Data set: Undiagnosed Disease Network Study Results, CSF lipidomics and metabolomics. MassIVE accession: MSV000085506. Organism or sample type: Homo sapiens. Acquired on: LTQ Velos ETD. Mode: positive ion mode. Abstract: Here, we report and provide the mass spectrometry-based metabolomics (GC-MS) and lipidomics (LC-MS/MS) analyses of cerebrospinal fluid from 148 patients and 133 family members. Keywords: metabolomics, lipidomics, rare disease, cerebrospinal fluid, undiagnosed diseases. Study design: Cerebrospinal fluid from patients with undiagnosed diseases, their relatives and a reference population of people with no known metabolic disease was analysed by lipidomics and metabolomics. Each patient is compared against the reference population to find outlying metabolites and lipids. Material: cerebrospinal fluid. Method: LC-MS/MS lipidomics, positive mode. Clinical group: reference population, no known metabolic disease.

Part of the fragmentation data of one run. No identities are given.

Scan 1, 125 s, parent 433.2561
strong (over 15%):
274.9713 320.9463 322.9563 373.1165 375.0907 415.1161 416.2242
weak (up to 15%):
127.1708 313.1759 391.2656

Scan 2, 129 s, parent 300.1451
strong (over 15%):
282.1613 283.1546
weak (up to 15%):
223.2651 236.9837 240.2267 254.1411 256.1880 265.2796 270.1436 277.0169

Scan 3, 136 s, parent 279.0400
strong (over 15%):
183.0363 197.0535 201.0383 205.0630 215.0132 229.0770 243.0087 247.0024 261.0469
weak (up to 15%):
236.1919

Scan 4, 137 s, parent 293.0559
strong (over 15%):
197.0831 215.0489 261.0115 275.0186
weak (up to 15%):
243.0057

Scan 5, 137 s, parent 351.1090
strong (over 15%):
171.0692 210.0946 211.1242 303.2451 304.2527 331.2234 332.2870 333.1833
weak (up to 15%):
163.0693 218.2037

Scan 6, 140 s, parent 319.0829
strong (over 15%):
110.0651 133.0851 163.1175 256.0967 271.1685 272.1740 273.1822 283.1109
weak (up to 15%):
99.8925 276.3429

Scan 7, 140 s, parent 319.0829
strong (over 15%):
133.0824 177.1018 199.2458 221.2410 271.2479 272.2373 274.7178 300.2098 301.1369 302.1148

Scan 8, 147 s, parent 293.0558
strong (over 15%):
197.0703 215.0777 261.0275 275.0504
weak (up to 15%):
243.0045

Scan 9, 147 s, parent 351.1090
strong (over 15%):
163.1969 210.1135 211.1466 218.2334 237.0630 238.1134 293.0952 308.1545 331.3180 333.2867

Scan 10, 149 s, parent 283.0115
strong (over 15%):
89.0558 133.0811 177.1225
weak (up to 15%):
195.1397 221.2600 223.1983 239.2215 265.1415

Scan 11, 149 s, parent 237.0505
strong (over 15%):
204.9901 219.2362
weak (up to 15%):
87.0532 104.0583 118.9963 123.0799 149.0738 177.0657 179.0943 209.1144

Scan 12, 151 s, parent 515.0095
strong (over 15%):
104.9924 186.9959 268.9993

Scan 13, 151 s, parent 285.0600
strong (over 15%):
104.9924 225.0365

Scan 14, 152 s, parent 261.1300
strong (over 15%):
183.0107 225.1022 228.9927
weak (up to 15%):
165.1507 201.0520 242.9795

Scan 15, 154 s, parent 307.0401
strong (over 15%):
224.9939

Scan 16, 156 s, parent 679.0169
strong (over 15%):
186.9961 268.9995
weak (up to 15%):
104.9925

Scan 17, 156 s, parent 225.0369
strong (over 15%):
165.0640 225.0368
weak (up to 15%):
150.0649 155.0433 165.1008 179.1126 207.0889

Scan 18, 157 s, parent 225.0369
strong (over 15%):
165.1549 179.2250 193.1797 206.1488 207.1996 208.1636
weak (up to 15%):
123.1149 150.0350 155.0243 197.1873

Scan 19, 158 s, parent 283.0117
strong (over 15%):
133.0847 177.1125 195.0802 209.1384 223.1667 265.1648
weak (up to 15%):
123.1094 201.1572 221.1035 239.2121

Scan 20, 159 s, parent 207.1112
strong (over 15%):
121.1044 122.9379 131.0655 161.0021 164.1636 165.1746 189.1350
weak (up to 15%):
80.9762 139.0246 143.0301

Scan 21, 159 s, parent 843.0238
strong (over 15%):
514.9344 678.9722 760.9518
weak (up to 15%):
596.9368 677.9579

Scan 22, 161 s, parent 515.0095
strong (over 15%):
104.9925 186.9960 268.9995

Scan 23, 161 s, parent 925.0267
strong (over 15%):
761.0242 843.0791
weak (up to 15%):
597.0109 679.0202 759.5497 842.3748

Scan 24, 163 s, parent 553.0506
strong (over 15%):
104.9926 186.9962 225.0368 307.0402
weak (up to 15%):
268.9996

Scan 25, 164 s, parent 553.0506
strong (over 15%):
268.9750 389.0114 470.9917
weak (up to 15%):
186.9529 307.0049 388.1056

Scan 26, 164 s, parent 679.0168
strong (over 15%):
186.9961 268.9995
weak (up to 15%):
104.9924

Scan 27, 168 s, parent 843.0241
strong (over 15%):
514.9819 678.9294 760.9864
weak (up to 15%):
596.9341

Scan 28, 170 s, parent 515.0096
strong (over 15%):
104.9924 186.9960 268.9994

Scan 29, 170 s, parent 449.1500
strong (over 15%):
337.0251 393.0879
weak (up to 15%):
260.9931 449.1483

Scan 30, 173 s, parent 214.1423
strong (over 15%):
88.0292 108.0871 114.0693 158.0572 166.0491 168.1940 185.1077 186.0951 196.1690 197.1369

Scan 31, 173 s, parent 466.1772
strong (over 15%):
337.0251 393.0878
weak (up to 15%):
128.9539 340.8845 449.1521

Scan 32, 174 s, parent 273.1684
strong (over 15%):
133.0835 273.1684
weak (up to 15%):
114.0666

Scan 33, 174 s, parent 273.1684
strong (over 15%):
133.0566 227.2457 255.2385
weak (up to 15%):
114.0490 187.0858 213.1393 241.0248 256.1747

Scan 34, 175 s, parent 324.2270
strong (over 15%):
249.2371
weak (up to 15%):
306.2794 307.2236

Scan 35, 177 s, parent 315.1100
strong (over 15%):
187.1205 255.2050 269.1957 283.1140 297.0912 298.1765
weak (up to 15%):
165.0795 217.1124 279.1706 287.1826

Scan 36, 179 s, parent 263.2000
strong (over 15%):
130.0545 174.1480
weak (up to 15%):
245.1198

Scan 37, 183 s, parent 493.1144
strong (over 15%):
391.2644 419.2975 433.2620 435.2567 437.2325 456.4957 457.5081 461.3335 474.2371 475.2559

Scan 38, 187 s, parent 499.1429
strong (over 15%):
189.0318 213.0087 245.0947 387.0172 443.0800
weak (up to 15%):
198.9929 331.0869 499.1424

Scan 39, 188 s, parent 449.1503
strong (over 15%):
337.0251 393.0878
weak (up to 15%):
260.9933 449.1483

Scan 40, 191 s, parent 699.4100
strong (over 15%):
202.1184 216.1204 284.1888 298.1922 402.2777 485.3338 499.3140 567.3832 581.4205 599.4879

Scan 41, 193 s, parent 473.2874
strong (over 15%):
333.2171 373.2017 426.3719 455.1211
weak (up to 15%):
302.1577 374.1396 413.2442 415.2392 417.2485 456.3040

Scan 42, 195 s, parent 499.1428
strong (over 15%):
189.0318 198.9929 245.0948 387.0173 443.0803
weak (up to 15%):
213.0088 499.1425

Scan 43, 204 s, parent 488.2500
strong (over 15%):
216.0924 274.1201 471.3241 482.1693
weak (up to 15%):
123.1165 184.1728 298.1986 356.2224 432.2302 470.3488

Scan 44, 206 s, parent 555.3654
strong (over 15%):
216.0782 298.1921 341.2173 423.2939 555.3652
weak (up to 15%):
166.1749

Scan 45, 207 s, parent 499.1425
strong (over 15%):
189.0318 198.9929 245.0947 387.0173 443.0801
weak (up to 15%):
499.1426

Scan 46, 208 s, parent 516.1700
strong (over 15%):
133.0865 177.1126 401.2159 443.0790
weak (up to 15%):
150.0174 233.2928 326.1010 404.9234 439.9232 499.1365

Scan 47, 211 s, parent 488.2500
strong (over 15%):
216.1195 274.1122
weak (up to 15%):
123.1191 159.0773 298.2043 356.2122 471.3340 482.1693

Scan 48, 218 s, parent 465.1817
strong (over 15%):
387.1305 409.0795 433.1032
weak (up to 15%):
331.0784 447.2491

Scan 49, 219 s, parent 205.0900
strong (over 15%):
109.1420 135.1149 145.1790 147.1175 149.0741 163.0589 177.1708 187.1962
weak (up to 15%):
123.1208 132.9680

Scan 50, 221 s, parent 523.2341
strong (over 15%):
458.8108 463.0760 465.1140 504.4748 505.2563 506.2793 514.2184
weak (up to 15%):
295.0921 414.7332 479.3397

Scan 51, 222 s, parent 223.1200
strong (over 15%):
151.0581 163.0582 172.1253 177.0738 205.1052
weak (up to 15%):
164.9581 171.1174 176.0659

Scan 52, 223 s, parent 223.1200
strong (over 15%):
163.0836 205.1045
weak (up to 15%):
151.0636 165.2150 172.1945 177.1350 187.2188 195.2487 223.1211

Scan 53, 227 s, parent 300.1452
strong (over 15%):
160.0734 282.3351 283.0931
weak (up to 15%):
212.1288 224.9778 254.2642 258.2169 268.3291 272.2361 281.2292

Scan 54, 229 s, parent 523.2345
strong (over 15%):
463.1669 465.1512 505.2539
weak (up to 15%):
443.9220 458.8218 461.2405 487.0885 506.0734 514.2516 514.9199

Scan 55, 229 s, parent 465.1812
strong (over 15%):
387.1927 409.0970 433.1178
weak (up to 15%):
331.1488

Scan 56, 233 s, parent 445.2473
strong (over 15%):
223.0457 271.1739 427.3055 428.3307 429.2227
weak (up to 15%):
385.3066 387.2679 399.2314 413.3558 426.2452

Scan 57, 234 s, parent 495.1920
strong (over 15%):
181.0267 195.0425 313.1212 369.1841 439.1296 495.1902
weak (up to 15%):
127.0159 179.0476 209.0581 283.1104

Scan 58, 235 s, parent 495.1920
strong (over 15%):
439.1208 495.1952
weak (up to 15%):
369.1397 440.0871

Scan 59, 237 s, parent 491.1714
strong (over 15%):
393.0826 435.0718 449.0921

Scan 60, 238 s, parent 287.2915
strong (over 15%):
147.0887 269.1411
weak (up to 15%):
104.0706 128.0685 159.1811 227.0909 245.2008

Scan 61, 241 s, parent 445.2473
strong (over 15%):
427.3170 428.3064
weak (up to 15%):
316.1941 385.3103 429.1078

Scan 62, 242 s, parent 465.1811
strong (over 15%):
387.1651 409.1090 433.1522
weak (up to 15%):
331.1349

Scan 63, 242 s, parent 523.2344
strong (over 15%):
463.1223 465.1593 505.3484 506.2103
weak (up to 15%):
351.2888 417.3256 435.2352 504.6797 514.2973 514.9303

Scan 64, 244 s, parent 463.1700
strong (over 15%):
351.0405 407.1034 463.1673
weak (up to 15%):
275.0089

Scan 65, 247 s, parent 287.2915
strong (over 15%):
147.0510
weak (up to 15%):
104.0704 128.0187 159.1589 269.1360

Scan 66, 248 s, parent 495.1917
strong (over 15%):
439.0875
weak (up to 15%):
369.1709

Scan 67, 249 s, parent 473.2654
strong (over 15%):
425.3289 455.1637 467.3824
weak (up to 15%):
352.9697 372.2118 385.3004 409.2585 413.0943 427.3499 456.1414

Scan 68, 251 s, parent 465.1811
strong (over 15%):
387.1519 409.1145 433.1683
weak (up to 15%):
331.1577

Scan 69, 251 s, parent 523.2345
strong (over 15%):
465.1839
weak (up to 15%):
423.3814 462.7225 463.3788 505.4447 506.2206 517.1309

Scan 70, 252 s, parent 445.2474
strong (over 15%):
182.9313 253.1792 333.3438 386.1322 427.2009 428.3364 429.1174 445.2493
weak (up to 15%):
223.1029 413.2994

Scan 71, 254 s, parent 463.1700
strong (over 15%):
351.0406 407.1036 463.1664
weak (up to 15%):
275.0091

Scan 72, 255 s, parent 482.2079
strong (over 15%):
464.4096 465.2571
weak (up to 15%):
423.2122 425.1720 440.1046

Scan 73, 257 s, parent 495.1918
strong (over 15%):
439.0787 495.1957
weak (up to 15%):
369.1782 439.7746

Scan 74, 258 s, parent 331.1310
strong (over 15%):
175.0302 231.0703 275.0669
weak (up to 15%):
83.1196 101.0551 181.1039 227.0115 313.2921

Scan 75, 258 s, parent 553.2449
strong (over 15%):
495.1796 553.2406
weak (up to 15%):
465.2608 466.2479 481.2771 493.2269 535.2515 544.1230 544.9330

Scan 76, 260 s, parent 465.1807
strong (over 15%):
387.1579 409.0853 433.0968
weak (up to 15%):
331.0982 408.3135 433.6975

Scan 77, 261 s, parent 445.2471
strong (over 15%):
211.0784 311.2509 371.3394 389.2901 403.3613 410.2921 427.3695 428.2893 429.2455 436.8678

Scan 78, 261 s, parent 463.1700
strong (over 15%):
351.0404 407.1033 463.1663
weak (up to 15%):
275.0089

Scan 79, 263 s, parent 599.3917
strong (over 15%):
184.1330 216.0874 298.1735 302.1779 385.2639 416.2306 467.3601 499.2791
weak (up to 15%):
159.0488 166.1360

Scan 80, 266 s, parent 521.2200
strong (over 15%):
392.1204 409.3155 433.2982 461.2444 463.1491 465.3071 485.2858 503.2818 504.4409 515.3401

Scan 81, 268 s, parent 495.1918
strong (over 15%):
439.0760
weak (up to 15%):
369.1575

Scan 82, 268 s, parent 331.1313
strong (over 15%):
174.9702 231.0369 275.0570
weak (up to 15%):
101.0255 180.9900 227.0519 301.1831 313.2607

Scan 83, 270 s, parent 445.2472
strong (over 15%):
137.0092 197.1085 271.1586 303.1909 385.7933 387.4192 409.3034 422.3367 427.3540 429.1484

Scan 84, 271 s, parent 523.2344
strong (over 15%):
465.2208
weak (up to 15%):
309.2040 463.2439 464.2102 505.4501 516.8179

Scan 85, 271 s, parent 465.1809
strong (over 15%):
387.1728 409.1100 433.1355
weak (up to 15%):
331.2004

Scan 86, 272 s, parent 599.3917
strong (over 15%):
184.1336 216.0974 298.1701 385.2583 499.2573
weak (up to 15%):
166.1098 302.1944 459.1858 467.3301

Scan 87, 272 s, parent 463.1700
strong (over 15%):
275.0089 351.0405 407.1031 463.1657
weak (up to 15%):
406.1275

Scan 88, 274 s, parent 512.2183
strong (over 15%):
495.4016
weak (up to 15%):
341.2564 452.2870 454.2999 456.3965 467.1661 477.3313 492.2986 494.1170 494.7595

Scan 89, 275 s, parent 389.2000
strong (over 15%):
332.1350 333.1370 389.2003
weak (up to 15%):
277.0741 331.1314

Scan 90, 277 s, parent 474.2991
strong (over 15%):
387.1740 425.9828 439.2226 455.4413 456.1988 457.2672 468.0879
weak (up to 15%):
255.1339 397.2903 465.7394

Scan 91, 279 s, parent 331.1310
strong (over 15%):
174.9623 231.0418 275.0175 331.1352
weak (up to 15%):
83.0322 100.9941 180.9937 227.1332 301.1338 313.0816

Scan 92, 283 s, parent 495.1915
strong (over 15%):
195.0424 369.1842 439.1294 495.1891
weak (up to 15%):
165.0316 181.0269 189.0320 245.0941 313.1213 383.0656

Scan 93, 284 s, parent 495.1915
strong (over 15%):
433.9232 439.1100
weak (up to 15%):
195.0874 369.1467 428.3699 435.1234 440.1792 453.0764 477.2654 478.2852

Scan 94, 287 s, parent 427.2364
strong (over 15%):
185.2192 269.2371 297.1289 315.2207 333.9959 367.2372 369.2643 391.3401 409.2087 410.3947

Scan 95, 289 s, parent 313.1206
strong (over 15%):
83.0696 138.1528 175.0200 257.1021
weak (up to 15%):
139.1802 153.1295 227.1072 267.2577 295.0933

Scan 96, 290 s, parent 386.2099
strong (over 15%):
368.1721 369.1778
weak (up to 15%):
326.2443 327.0122 328.3516 341.3369 351.1857 354.3243 377.6563

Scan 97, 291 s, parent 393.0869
strong (over 15%):
337.0422 393.0893
weak (up to 15%):
375.1467

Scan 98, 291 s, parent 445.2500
strong (over 15%):
202.9639 220.9726 389.1373 445.2435
weak (up to 15%):
165.8810 181.0865 195.9136 313.1638 342.8355 387.1443

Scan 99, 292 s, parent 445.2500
strong (over 15%):
313.2178 333.1375 385.1673 387.1509 389.1630 403.3140 409.2066 427.1931 428.4191 429.1324

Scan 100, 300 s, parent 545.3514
strong (over 15%):
478.0098 485.1157 487.2989 488.2247 489.1731 527.2300 528.2524
weak (up to 15%):
415.3273 495.4830 536.0968

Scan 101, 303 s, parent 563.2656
strong (over 15%):
507.1706 563.2573
weak (up to 15%):
478.5205 503.2443 504.3800 544.6972 545.3445 546.2886 554.1793

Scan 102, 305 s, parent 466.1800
strong (over 15%):
104.1071 184.0739
weak (up to 15%):
283.2276 393.0877 448.2837

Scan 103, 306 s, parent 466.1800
strong (over 15%):
184.0629 448.3512 449.1555
weak (up to 15%):
104.1038

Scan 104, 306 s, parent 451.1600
strong (over 15%):
331.1316 377.0929 387.1947 395.1026 433.1553 451.1631
weak (up to 15%):
165.0317 231.0790 339.0403 369.1841

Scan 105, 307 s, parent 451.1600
strong (over 15%):
387.1821 394.1454 395.0612 433.1113
weak (up to 15%):
331.1095 393.1110

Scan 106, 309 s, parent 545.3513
strong (over 15%):
478.2899 536.3972
weak (up to 15%):
444.8130 485.1261 487.1609 489.1664 502.8723 513.3174 527.3132 528.2808

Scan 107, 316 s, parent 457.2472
strong (over 15%):
156.1387 213.0086
weak (up to 15%):
98.0960 123.0426 157.1423 177.0325 325.1655 374.3330 401.0316 457.2490

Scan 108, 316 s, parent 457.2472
strong (over 15%):
156.1506 212.9732 325.2517 327.1721 390.2289 397.1049 399.2465 401.0911 421.1969 439.3157

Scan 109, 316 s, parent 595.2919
strong (over 15%):
409.1068 425.1143 481.1762
weak (up to 15%):
121.0288 133.0863 177.1124 213.0554 501.1363 539.2311

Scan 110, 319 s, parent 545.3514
strong (over 15%):
419.2887 478.3015 527.4363 536.2910 537.0491
weak (up to 15%):
244.9583 344.6599 415.4333 489.1183 528.3204

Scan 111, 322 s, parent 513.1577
strong (over 15%):
213.0088 457.0963
weak (up to 15%):
177.0319 189.0319 245.0949 401.0333 513.1592

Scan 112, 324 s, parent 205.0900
strong (over 15%):
135.1585 149.0512 163.0933 177.1420 187.1658
weak (up to 15%):
123.1658 145.0951 147.0861 159.1715 161.1854

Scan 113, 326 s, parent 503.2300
strong (over 15%):
217.0997 447.1714 503.2338
weak (up to 15%):
353.1891 371.2005 446.1590

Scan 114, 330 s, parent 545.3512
strong (over 15%):
272.1205 445.0366 446.0551 454.2308 459.2243 459.8648 471.3046 485.2879 527.4474 528.2628

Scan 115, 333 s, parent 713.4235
strong (over 15%):
216.0915 298.1863 499.2987 581.3832
weak (up to 15%):
159.0450 416.2215 538.2947

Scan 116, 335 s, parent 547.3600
strong (over 15%):
487.2479 529.2933 530.3506 538.1730
weak (up to 15%):
447.4304 459.1145 475.3288 488.3643 489.3180 503.4230

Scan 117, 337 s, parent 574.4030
strong (over 15%):
481.5799 520.5985 524.6964 539.3810 555.5450 556.4445 557.3766 565.5200
weak (up to 15%):
416.4169 512.1915

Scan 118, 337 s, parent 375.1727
strong (over 15%):
263.0479 319.1106 375.1738
